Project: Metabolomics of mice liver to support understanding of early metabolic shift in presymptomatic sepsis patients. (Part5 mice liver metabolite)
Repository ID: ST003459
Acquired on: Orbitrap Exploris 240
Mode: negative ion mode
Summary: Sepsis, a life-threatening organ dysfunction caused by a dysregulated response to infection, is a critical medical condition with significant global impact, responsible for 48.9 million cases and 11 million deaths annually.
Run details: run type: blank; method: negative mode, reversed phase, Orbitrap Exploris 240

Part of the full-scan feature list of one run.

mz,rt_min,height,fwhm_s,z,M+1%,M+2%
343.870,0.24,3.1e4,13,-,-,-
120.032,0.24,2.7e4,7,-,-,-
180.879,0.25,3.6e4,21,-,-,-
342.871,0.25,3.3e4,26,-,-,-
185.845,0.25,2.5e4,13,-,-,-
247.885,0.25,2.4e4,25,-,-,-
492.795,0.25,2.4e4,23,-,-,-
253.773,0.26,4.0e4,12,-,-,-
126.952,0.26,3.2e4,22,-,-,-
416.797,0.27,6.4e4,41,-,-,-
345.868,0.27,2.5e4,24,-,-,-
197.940,0.28,9.7e4,50,-,-,-
459.799,0.28,3.1e4,40,-,-,-
562.728,0.28,2.6e4,11,-,-,-
342.833,0.30,2.7e4,18,-,-,-
334.838,0.31,1.0e5,20,1,15,-
199.936,0.31,7.2e4,38,-,-,-
270.866,0.31,3.5e4,21,-,-,-
387.794,0.31,2.8e4,33,-,-,-
215.926,0.32,3.5e4,29,-,-,-
142.947,0.34,4.9e4,37,-,-,-
196.941,0.36,1.1e5,46,-,-,-
418.796,0.36,3.2e4,47,-,-,-
169.945,0.36,3.0e4,37,-,-,-
236.930,0.37,1.0e5,59,-,-,-
172.938,0.37,3.8e4,35,-,-,-
301.885,0.37,3.2e4,23,-,-,-
462.797,0.37,3.0e4,45,-,-,-
208.934,0.37,2.9e4,11,-,-,-
420.790,0.37,2.7e4,26,-,-,-
274.859,0.38,7.4e4,56,-,-,-
320.865,0.38,3.2e4,6,-,-,-
200.933,0.39,7.2e4,50,-,-,-
151.897,0.39,5.2e4,40,-,-,-
161.926,0.39,4.3e4,59,-,-,-
543.803,0.42,3.4e4,27,-,-,-
464.795,0.42,3.2e4,45,-,-,-
383.851,0.42,2.9e4,33,-,-,-
111.020,0.43,2.5e4,19,-,-,-
461.795,0.45,1.1e5,47,-,-,-
346.865,0.45,4.7e4,49,-,-,-
182.955,0.46,2.5e4,4,-,-,-
171.904,0.48,3.0e4,42,-,-,-
135.946,0.49,2.4e4,6,-,-,-
455.759,0.50,3.5e4,41,-,-,-
143.909,0.51,2.4e4,4,-,-,-
119.907,0.52,7.8e4,3,-,-,-
99.926,0.52,5.1e4,4,-,-,-
101.934,0.52,4.9e4,4,-,-,-
216.870,0.52,4.4e4,33,-,-,-
115.921,0.52,4.2e4,4,-,-,-
130.936,0.52,4.1e4,3,-,-,-
163.897,0.52,3.2e4,3,-,-,-
660.710,0.52,2.4e4,36,-,-,-
265.851,0.54,4.7e4,47,-,-,-
424.805,0.56,2.8e4,20,-,-,-
155.910,0.57,6.5e4,44,-,-,-
117.936,0.57,4.8e4,52,-,-,-
91.912,0.59,1.1e5,50,-,-,-
223.839,0.62,2.3e4,20,-,-,-
463.794,0.65,1.2e5,45,-,-,-
539.789,0.66,2.5e4,9,-,-,-
208.935,0.67,2.9e4,11,-,-,-
646.686,0.67,2.8e4,37,-,-,-
102.934,0.68,7.7e4,26,-,-,-
100.905,0.68,2.6e4,9,-,-,-
107.907,0.71,3.1e4,48,-,-,-
224.921,0.71,3.1e4,41,-,-,-
556.719,0.71,2.5e4,14,-,-,-
315.864,0.72,1.0e5,43,-,-,-
205.936,0.72,6.1e4,46,-,-,-
173.876,0.72,3.5e4,36,-,-,-
215.905,0.72,2.5e4,10,-,-,-
287.869,0.72,2.5e4,36,-,-,-
213.873,0.74,1.2e5,40,-,-,-
169.907,0.74,1.0e5,40,-,-,-
210.879,0.74,8.4e4,22,-,-,-
122.894,0.74,6.0e4,44,-,-,-
141.912,0.74,5.6e4,39,-,-,-
218.868,0.74,2.8e4,20,-,-,-
123.878,0.76,1.1e5,39,-,-,-
165.844,0.76,7.4e4,33,-,-,-
199.805,0.76,3.6e4,18,-,-,-
177.845,0.76,3.1e4,37,-,-,-
114.918,0.76,2.8e4,26,-,-,-
352.853,0.79,8.1e4,44,-,-,-
228.897,0.79,2.9e4,31,-,-,-
200.851,0.79,2.4e4,8,-,-,-
244.884,0.79,2.4e4,42,-,-,-
242.887,0.80,7.3e4,41,-,-,-
195.811,0.80,6.4e4,32,-,-,-
119.907,0.80,4.5e4,7,-,-,-
212.877,0.80,3.0e4,17,-,-,-
221.842,0.83,1.1e5,49,-,-,-
455.786,0.83,3.6e4,57,-,-,-
255.822,0.84,4.2e4,42,-,-,-
267.848,0.84,3.3e4,23,-,-,-
93.909,0.85,3.8e4,45,-,-,-
226.901,0.87,8.9e4,42,-,-,-
220.909,0.87,7.3e4,39,-,-,-
125.899,0.87,6.8e4,44,-,-,-
261.851,0.87,2.5e4,19,-,-,-
255.861,0.87,2.3e4,17,-,-,-
257.819,0.89,4.4e4,42,-,-,-
103.920,0.90,6.0e4,47,-,-,-
158.908,0.91,5.6e4,46,-,-,-
150.876,0.91,3.9e4,39,-,-,-
141.868,0.91,3.1e4,49,-,-,-
203.889,0.91,2.3e4,11,-,-,-
136.905,0.91,2.3e4,55,-,-,-
148.879,0.93,1.1e5,44,-,-,-
197.808,0.93,6.9e4,32,-,-,-
240.872,0.93,5.3e4,30,-,-,-
191.936,0.93,2.4e4,24,-,-,-
123.878,0.94,1.1e5,4,-,-,-
303.913,0.94,8.8e4,19,-,-,-
195.907,0.94,4.8e4,39,-,-,-
500.784,0.94,4.2e4,25,-,-,-
203.844,0.94,3.2e4,35,-,-,-
342.825,0.94,3.0e4,21,-,-,-
267.887,0.94,2.9e4,20,-,-,-
265.890,0.95,1.0e5,19,-,-,-
293.885,0.95,9.9e4,18,-,-,-
275.919,0.95,8.1e4,28,-,-,-
283.856,0.95,6.2e4,16,-,-,-
119.907,0.95,5.4e4,6,-,-,-
230.843,0.95,4.7e4,21,-,-,-
309.856,0.95,4.2e4,49,-,-,-
285.853,0.95,4.1e4,17,-,-,-
295.882,0.95,3.2e4,20,-,-,-
115.921,0.95,2.9e4,5,-,-,-
362.875,0.97,1.0e5,36,1,32,-
181.907,0.97,2.9e4,24,-,-,-
219.950,0.99,8.4e4,4,-,-,-
323.900,0.99,8.3e4,4,-,-,-
194.990,0.99,7.9e4,3,-,-,-
218.970,0.99,7.9e4,4,-,-,-
195.968,0.99,7.5e4,2,-,-,-
278.903,0.99,7.5e4,3,-,-,-
168.949,0.99,6.9e4,3,-,-,-
204.974,0.99,6.8e4,3,-,-,-
295.905,0.99,6.5e4,3,-,-,-
201.071,0.99,6.2e4,5,-,-,-
203.074,0.99,4.9e4,4,-,-,-
250.980,0.99,4.5e4,3,-,-,-
196.944,1.00,9.6e4,4,-,-,-
118.993,1.00,8.2e4,5,-,-,-
203.087,1.00,6.5e4,4,-,-,-
175.983,1.00,4.7e4,4,-,-,-
270.929,1.00,4.7e4,4,-,-,-
250.908,1.00,3.5e4,4,-,-,-
198.942,1.00,3.3e4,4,-,-,-
167.066,1.00,3.1e4,6,-,-,-
104.929,1.01,1.1e5,4,-,-,-
320.886,1.01,1.1e5,6,-,-,-
103.931,1.01,1.0e5,3,-,-,-
182.955,1.01,9.7e4,6,-,-,-
323.885,1.01,7.3e4,2,-,-,-
341.857,1.01,5.9e4,3,-,-,-
148.939,1.01,4.7e4,6,-,-,-
258.952,1.01,4.3e4,4,-,-,-
322.887,1.01,4.0e4,3,-,-,-
105.947,1.01,3.9e4,3,-,-,-
192.929,1.02,1.0e5,7,-,-,-
108.989,1.02,6.6e4,4,-,-,-
230.956,1.02,5.5e4,5,-,-,-
310.854,1.02,4.1e4,3,-,-,-
130.940,1.02,3.8e4,7,-,-,-
154.974,1.04,6.7e4,6,-,-,-
336.859,1.05,1.1e5,4,-,-,-
275.918,1.05,5.9e4,4,-,-,-
257.914,1.05,4.9e4,3,-,-,-
267.887,1.05,3.1e4,7,-,-,-
308.864,1.06,2.9e4,4,-,-,-
365.887,1.07,3.5e4,4,-,-,-
210.885,1.07,3.5e4,3,-,-,-
258.916,1.09,1.1e5,3,-,-,-
443.831,1.09,3.6e4,3,-,-,-
84.991,1.09,3.4e4,3,-,-,-
138.860,1.09,3.3e4,7,-,-,-
113.989,1.09,3.1e4,4,-,-,-
472.833,1.09,3.0e4,5,-,-,-
210.880,1.10,1.1e5,4,-,-,-
171.879,1.10,6.2e4,35,-,-,-
140.917,1.10,5.1e4,2,-,-,-
212.876,1.10,4.0e4,5,-,-,-
102.957,1.10,2.7e4,4,-,-,-
145.881,1.11,1.1e5,4,-,-,-
170.871,1.11,1.1e5,4,-,-,-
211.831,1.11,9.1e4,5,-,-,-
126.881,1.11,8.7e4,4,-,-,-
157.863,1.11,7.8e4,9,-,-,-
181.839,1.11,7.0e4,2,-,-,-
230.843,1.11,6.4e4,4,-,-,-
159.855,1.11,6.0e4,5,-,-,-
173.876,1.11,5.4e4,5,-,-,-
128.878,1.11,5.2e4,4,-,-,-
159.860,1.11,5.2e4,10,-,-,-
232.925,1.11,4.6e4,3,-,-,-
215.905,1.11,4.6e4,2,-,-,-
